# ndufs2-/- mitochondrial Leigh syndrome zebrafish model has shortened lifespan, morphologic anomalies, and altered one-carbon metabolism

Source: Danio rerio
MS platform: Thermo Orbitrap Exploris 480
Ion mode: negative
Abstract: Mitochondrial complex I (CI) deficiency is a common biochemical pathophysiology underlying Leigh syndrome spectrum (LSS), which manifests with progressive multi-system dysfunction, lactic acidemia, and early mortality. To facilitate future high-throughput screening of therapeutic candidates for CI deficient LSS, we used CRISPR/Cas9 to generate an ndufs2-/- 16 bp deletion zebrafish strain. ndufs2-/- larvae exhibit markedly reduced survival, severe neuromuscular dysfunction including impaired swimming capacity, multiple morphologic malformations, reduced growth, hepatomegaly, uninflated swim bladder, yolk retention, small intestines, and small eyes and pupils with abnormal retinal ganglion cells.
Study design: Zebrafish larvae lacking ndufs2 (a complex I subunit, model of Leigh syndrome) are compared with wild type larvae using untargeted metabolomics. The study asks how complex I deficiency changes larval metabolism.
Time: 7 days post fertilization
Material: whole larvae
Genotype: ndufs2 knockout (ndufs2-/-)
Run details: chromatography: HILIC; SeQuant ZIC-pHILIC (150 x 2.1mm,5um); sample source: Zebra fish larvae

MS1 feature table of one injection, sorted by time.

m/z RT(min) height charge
114.996 9.56 2.5e5 -
609.950 9.56 2.2e5 -
125.025 9.56 2.2e5 -
178.961 9.56 2.1e5 -
176.981 9.56 1.7e5 -
539.944 9.56 1.5e5 -
792.441 9.58 2.1e6 2
184.011 9.58 2.1e6 1
535.947 9.58 2.1e6 2
789.446 9.58 1.7e6 1
1045.940 9.58 1.7e6 2
205.036 9.58 1.2e6 -
264.976 9.58 1.1e6 2
174.993 9.58 9.3e5 -
669.971 9.58 9.1e5 1
525.465 9.58 8.5e5 2
538.950 9.58 8.1e5 2
800.432 9.58 7.9e5 1
342.470 9.58 7.6e5 -
607.925 9.58 6.4e5 -
830.446 9.58 5.7e5 2
427.020 9.58 5.6e5 -
1056.925 9.58 5.4e5 -
410.915 9.58 5.4e5 -
158.926 9.58 5.2e5 -
272.481 9.58 4.8e5 -
312.469 9.58 4.6e5 -
105.020 9.58 4.0e5 -
800.933 9.58 3.8e5 2
313.463 9.58 3.7e5 -
1043.446 9.58 3.1e5 2
1049.604 9.58 3.0e5 -
565.915 9.58 2.8e5 -
568.954 9.58 2.6e5 2
325.185 9.58 2.3e5 -
873.281 9.58 2.1e5 3
126.497 9.58 2.1e5 -
487.979 9.58 1.9e5 -
86.885 9.58 1.6e5 -
146.996 9.58 1.4e5 -
215.068 9.58 1.3e5 -
1035.456 9.60 2.0e6 2
543.946 9.60 1.8e6 1
408.012 9.60 8.8e5 -
154.015 9.60 8.1e5 -
1042.945 9.60 5.7e5 1
1053.931 9.60 5.0e5 2
126.498 9.60 4.8e5 -
301.977 9.60 4.7e5 -
685.949 9.60 4.6e5 -
1064.919 9.60 4.0e5 -
1050.933 9.60 3.8e5 -
570.965 9.60 3.6e5 -
1094.931 9.60 3.6e5 2
226.777 9.60 3.5e5 -
538.945 9.60 3.4e5 2
308.492 9.60 3.2e5 -
285.272 9.60 2.8e5 -
1132.933 9.60 2.6e5 -
311.971 9.60 2.6e5 -
271.465 9.60 2.3e5 -
523.991 9.60 2.1e5 -
300.455 9.60 2.1e5 -
254.959 9.60 1.8e5 -
607.937 9.60 1.8e5 -
168.016 9.60 1.7e5 -
558.912 9.60 1.7e5 -
284.983 9.60 1.7e5 -
663.893 9.60 1.6e5 -
505.999 9.63 1.9e6 -
202.027 9.63 1.0e6 -
535.953 9.63 8.0e5 2
549.941 9.63 7.0e5 -
506.009 9.63 6.2e5 -
518.976 9.63 5.0e5 -
841.932 9.63 3.9e5 -
175.037 9.63 3.8e5 -
1093.009 9.63 3.7e5 -
1057.427 9.63 3.4e5 2
1056.939 9.63 3.0e5 -
110.025 9.63 2.8e5 -
566.464 9.63 2.6e5 2
591.982 9.63 2.6e5 -
159.015 9.63 2.4e5 -
346.056 9.63 2.4e5 -
547.959 9.63 2.4e5 -
173.057 9.63 1.8e5 -
236.993 9.63 1.3e5 -
565.956 9.65 1.2e6 1
261.008 9.65 8.6e5 -
179.020 9.65 7.7e5 -
265.149 9.65 6.5e5 -
583.967 9.65 4.6e5 -
263.480 9.65 2.9e5 -
294.989 9.65 2.7e5 -
379.137 9.65 2.3e5 -
841.431 9.65 1.8e5 1
161.010 9.65 1.5e5 -
195.993 9.67 5.0e5 -
152.003 9.67 2.4e5 -
1047.527 9.67 2.0e5 -
547.946 9.67 1.9e5 -
373.101 9.67 1.5e5 -
402.996 9.70 1.7e6 1
113.025 9.70 3.7e5 -
227.998 9.70 1.7e5 -
122.025 9.70 1.7e5 -
199.025 9.70 1.4e5 -
305.571 9.72 7.9e5 -
426.014 9.72 6.4e5 -
241.980 9.72 3.6e5 -
241.058 9.72 2.4e5 -
635.014 9.72 1.8e5 -
318.981 9.72 1.5e5 -
270.216 9.72 1.4e5 -
824.552 9.72 1.3e5 -
225.008 9.72 1.2e5 -
254.982 9.75 1.6e6 -
103.004 9.75 6.0e5 -
641.923 9.75 1.5e5 -
1076.550 9.75 1.5e5 -
196.895 9.75 1.2e5 -
569.553 9.77 1.8e6 2
823.051 9.77 6.5e5 2
1118.143 9.77 4.8e5 1
190.036 9.77 3.5e5 -
181.001 9.77 3.0e5 -
618.541 9.77 2.6e5 -
503.043 9.77 2.1e5 -
325.005 9.77 1.8e5 -
288.084 9.77 1.7e5 -
764.052 9.77 1.6e5 -
478.126 9.79 1.9e6 1
620.022 9.79 1.2e6 1
112.986 9.79 8.0e5 -
580.544 9.79 4.5e5 -
647.918 9.79 3.2e5 -
338.067 9.79 2.9e5 -
834.043 9.79 1.7e5 2
257.240 9.79 1.7e5 -
875.629 9.79 1.6e5 2
581.045 9.79 1.6e5 -
577.541 9.79 1.3e5 -
306.067 9.82 9.3e5 2
272.090 9.82 3.7e5 -
570.551 9.82 3.6e5 -
611.130 9.82 3.3e5 -
611.162 9.82 2.4e5 -
235.004 9.82 1.9e5 -
588.531 9.82 1.6e5 -
611.126 9.82 1.2e5 -
149.010 9.84 1.2e6 -
709.124 9.84 1.9e5 -
255.237 9.84 1.4e5 -
731.106 9.84 1.3e5 -
242.081 9.84 1.2e5 -
130.088 9.87 1.5e6 -
649.102 9.87 1.0e6 1
118.999 9.87 5.5e5 -
655.110 9.87 3.5e5 -
218.013 9.87 2.2e5 -
96.009 9.87 1.5e5 -
671.084 9.89 3.1e5 -
554.125 9.89 2.2e5 -
217.980 9.89 2.2e5 -
314.966 9.89 2.1e5 -
136.008 9.89 1.8e5 -
835.042 9.89 1.4e5 -
111.009 9.91 4.9e5 -
528.962 9.91 1.4e5 -
588.076 9.94 1.1e6 1
209.031 9.94 6.9e5 -
647.931 9.94 1.6e5 -
233.031 9.94 1.4e5 -
266.035 9.94 1.3e5 -
262.964 9.96 8.7e5 -
313.005 9.96 7.6e5 -
165.041 9.96 7.5e5 -
402.012 9.96 4.4e5 -
172.958 9.96 4.2e5 -
178.973 9.96 3.4e5 -
340.941 9.96 2.8e5 -
343.995 9.96 2.8e5 -
390.982 9.96 2.6e5 -
312.009 9.96 2.3e5 -
198.992 9.96 2.2e5 -
323.039 9.96 2.0e5 -
294.994 9.96 1.9e5 -
252.925 9.96 1.5e5 -
254.914 9.96 1.5e5 -
88.041 9.98 2.1e6 -
194.906 9.98 5.6e5 -
244.953 9.98 1.7e5 -
234.914 9.98 1.3e5 -
272.884 9.98 1.2e5 -
88.988 10.01 2.2e6 -
275.089 10.01 5.4e5 -
226.943 10.01 3.2e5 -
549.954 10.01 2.1e5 -
366.937 10.01 1.6e5 -
